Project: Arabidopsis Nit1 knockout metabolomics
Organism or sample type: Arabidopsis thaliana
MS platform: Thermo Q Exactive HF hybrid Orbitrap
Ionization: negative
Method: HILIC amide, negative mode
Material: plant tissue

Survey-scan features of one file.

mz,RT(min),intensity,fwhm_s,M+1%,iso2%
606.0756,9.83,1.4e6,2,19,-
96.9682,9.83,1.2e6,2,-,-
146.9650,9.83,1.2e6,4,-,-
132.0292,9.83,1.0e6,5,-,-
147.0289,9.83,1.0e6,4,-,-
129.0183,9.83,8.7e5,3,-,-
166.0430,9.83,7.7e5,4,-,-
302.1361,9.83,6.9e5,5,10,-
260.1254,9.83,5.2e5,2,-,-
128.0342,9.84,1.7e6,7,-,-
289.1157,9.84,1.1e6,2,-,-
112.9361,9.85,4.1e6,1,-,-
97.9623,9.87,5.6e5,2,-,-
97.9581,9.88,3.6e6,3,-,-
198.9182,9.89,6.5e5,3,-,-
176.9162,9.89,4.8e6,3,-,-
195.9263,9.89,4.3e6,4,-,-
216.9091,9.89,2.9e6,6,-,-
79.9559,9.89,8.0e5,3,-,-
98.1357,9.89,5.5e5,2,-,-
95.8027,9.89,5.4e5,3,-,-
97.2222,9.89,4.4e5,3,-,-
314.8771,9.89,4.3e5,6,-,-
178.9119,9.89,4.3e5,3,-,-
232.8831,9.90,4.7e5,6,-,-
97.2214,9.90,4.3e5,4,-,-
330.8419,9.90,3.6e5,5,-,-
218.9050,9.90,3.3e5,3,-,-
198.9268,9.90,3.2e5,4,-,-
97.9582,9.91,3.3e6,3,-,-
61.9870,9.91,3.1e6,2,-,-
535.0377,9.91,5.1e5,2,-,-
96.6966,9.91,4.0e5,4,-,-
194.9740,9.93,7.6e5,2,-,-
96.9768,9.94,1.7e6,3,-,-
184.9850,9.95,4.0e5,3,-,-
165.0396,9.96,3.0e6,2,5,-
128.0342,9.96,1.9e6,14,-,-
101.0232,9.96,1.2e6,15,-,-
314.8647,9.96,8.3e5,2,-,-
195.0504,9.96,6.3e5,3,-,-
282.9531,9.96,6.3e5,3,-,-
115.0025,9.96,5.5e5,3,-,-
147.0289,9.96,5.2e5,3,-,-
209.0300,9.96,4.5e5,2,-,-
149.0446,9.96,3.9e5,2,-,-
191.0192,9.96,3.0e6,2,8,-
221.0300,9.96,8.3e5,2,-,-
174.9367,9.96,5.3e5,2,-,-
261.0731,9.96,4.6e5,3,-,-
275.0411,9.96,3.5e5,2,-,-
319.0310,9.96,3.4e5,2,-,-
96.9681,9.97,7.1e5,6,-,-
565.0486,9.98,2.5e6,3,17,5
418.0434,9.99,1.4e6,3,15,3
259.0226,9.99,3.3e5,4,-,-
130.9826,9.99,4.8e6,2,2,12
164.9341,9.99,1.6e6,3,12,13
386.9397,9.99,1.3e6,3,-,-
116.9851,9.99,1.0e6,3,-,-
210.9403,9.99,6.4e5,4,12,15
387.9409,9.99,6.2e5,3,-,-
388.9368,9.99,5.9e5,3,25,13
131.9834,9.99,5.5e5,3,18,-
401.0530,9.99,4.8e5,3,12,-
70.9975,9.99,4.6e5,3,-,-
278.9156,9.99,4.1e5,4,-,-
131.9778,9.99,4.0e5,2,-,-
276.9540,9.99,3.6e5,2,-,-
86.9925,9.99,3.5e5,3,-,-
633.0239,9.99,3.2e5,2,33,20
302.1360,10.00,4.7e6,3,12,1
101.0232,10.00,1.1e6,3,-,-
324.1053,10.00,1.0e6,2,17,14
284.1254,10.00,6.7e5,3,11,-
262.9303,10.00,4.8e5,3,24,47
165.9391,10.00,4.1e5,6,-,-
115.9884,10.01,8.0e5,4,-,-
96.9684,10.03,6.2e5,1,-,-
148.9681,10.04,3.3e5,7,-,-
182.9295,10.05,7.1e5,4,16,50
425.0813,10.05,4.4e5,2,17,-
224.9086,10.05,4.0e5,4,-,-
96.9684,10.06,6.5e5,9,-,-
214.8796,10.07,7.8e5,3,11,32
241.8989,10.07,7.1e5,4,-,-
187.8604,10.07,3.5e5,3,-,-
240.9021,10.07,3.2e5,3,-,-
146.9650,10.08,4.9e6,5,-,-
132.0292,10.10,4.0e5,13,-,-
133.0132,10.10,3.4e6,9,4,1
165.0397,10.10,3.1e6,4,6,2
611.1460,10.10,1.9e6,3,24,10
195.0505,10.10,1.3e6,3,6,-
275.0413,10.10,5.9e5,3,9,-
221.0301,10.10,3.4e5,3,8,-
101.0233,10.11,8.3e5,4,-,-
254.0155,10.13,6.3e5,17,-,-
211.9463,10.16,2.0e6,12,-,-
114.9876,10.16,4.8e5,3,-,-
101.0232,10.20,1.2e6,13,-,-
96.9684,10.21,6.3e5,11,-,-
132.0292,10.21,3.5e5,3,-,-
128.0343,10.23,1.7e6,18,-,-
191.0192,10.23,1.4e6,12,-,-
243.8992,10.23,5.8e5,9,-,-
112.9845,10.26,5.2e5,15,-,-
241.8989,10.27,2.6e6,9,2,-
195.9055,10.27,3.5e5,7,-,-
132.0292,10.27,3.2e5,9,-,-
214.8796,10.28,3.0e6,9,5,-
240.9020,10.28,4.9e5,10,-,-
168.8863,10.28,4.5e5,9,-,-
192.9583,10.31,1.7e6,6,-,-
146.9607,10.31,4.4e5,1,-,-
96.9589,10.31,7.4e5,5,-,-
322.9171,10.31,3.5e5,7,17,16
146.9609,10.33,6.9e5,5,-,-
178.9483,10.33,4.5e5,11,-,-
434.8723,10.33,3.6e5,8,-,-
304.9143,10.34,1.3e6,10,-,-
191.9457,10.34,1.2e6,30,3,-
208.9361,10.35,3.0e6,7,2,2
321.9045,10.35,7.0e5,12,5,-
197.8893,10.35,4.8e5,16,-,-
338.8947,10.35,3.6e5,14,-,-
96.9686,10.39,4.6e5,3,-,-
133.0132,10.41,3.8e5,5,-,-
101.0233,10.46,8.3e5,2,-,-
128.0343,10.49,1.8e6,5,-,-
224.9086,10.49,7.2e5,115,-,-
96.9589,10.49,4.4e5,7,-,-
160.8412,10.49,3.2e5,28,-,-
213.8828,10.57,3.5e5,23,-,-
187.8605,10.60,2.4e6,168,-,-
128.0342,10.60,1.6e6,7,-,-
189.8575,10.60,1.6e6,168,3,-
170.8325,10.60,5.8e5,27,-,-
168.8355,10.60,3.8e5,31,-,-
96.9589,10.65,3.5e5,8,-,-
240.9020,10.65,6.7e5,30,-,-
96.9684,10.67,4.6e5,4,-,-
197.8517,10.69,1.7e6,70,-,-
199.8494,10.69,8.8e5,65,9,41
112.9845,10.69,5.4e5,3,-,-
195.8547,10.70,1.5e6,67,-,-
101.0232,10.70,1.2e6,35,5,-
133.0132,10.72,7.4e5,19,-,-
96.9684,10.72,4.4e5,4,-,-
96.9686,10.76,4.3e5,3,-,-
128.0343,10.85,1.7e6,12,-,-
96.9684,10.91,4.5e5,5,-,-
161.0447,10.91,3.4e5,31,-,-
133.0132,11.00,1.6e6,21,5,-
128.0343,11.00,1.7e6,8,-,-
111.0076,11.00,3.3e5,7,-,-
222.8740,11.03,6.6e5,87,-,-
226.8694,11.03,3.2e5,81,-,-
112.9846,11.09,5.0e5,2,-,-
168.8863,11.12,1.1e6,38,-,-
170.8834,11.12,3.3e5,43,-,-
112.9845,11.13,5.5e5,4,-,-
224.8710,11.19,5.7e5,91,-,-
146.9377,11.19,4.6e5,44,-,-
133.0132,11.20,1.1e6,20,-,-
168.8863,11.20,1.0e6,3,-,-
128.0343,11.26,1.7e6,10,-,-
168.8863,11.27,1.1e6,5,-,-
101.0233,11.30,1.1e6,2,-,-
128.0342,11.41,1.6e6,5,-,-
128.0343,11.52,1.7e6,4,-,-
101.0232,11.55,1.1e6,20,-,-
178.9771,11.58,6.9e5,40,-,-
146.9377,11.58,5.4e5,32,-,-
96.9684,11.58,4.0e5,16,-,-
190.9279,11.58,6.2e5,102,-,-
112.9847,11.69,5.6e5,2,-,-
96.9684,11.70,4.2e5,7,-,-
180.9728,11.73,9.5e5,37,-,-
206.9724,11.74,4.3e5,40,-,-
216.8767,11.77,3.4e6,112,-,-
195.9055,11.78,2.7e6,87,-,-
128.0342,11.78,1.8e6,5,-,-
239.9036,11.78,1.3e6,89,-,-
101.0232,11.78,1.1e6,6,-,-
146.9377,11.78,5.1e5,11,-,-
128.0342,11.86,1.6e6,6,-,-
168.8863,11.86,1.5e6,49,-,-
101.0232,11.86,9.7e5,6,-,-
133.0132,11.90,8.6e5,26,-,-
212.8844,11.91,7.3e5,108,-,-
112.9847,11.94,5.4e5,2,2,-
132.8668,11.98,3.3e5,22,-,-
170.8834,12.00,4.8e5,95,-,-
128.0343,12.05,1.6e6,8,-,-
133.0132,12.11,9.5e5,12,-,-
101.0233,12.13,8.3e5,1,-,-
128.0343,12.15,1.7e6,4,-,-
101.0232,12.15,9.9e5,2,-,-
133.0132,12.16,9.6e5,4,-,-
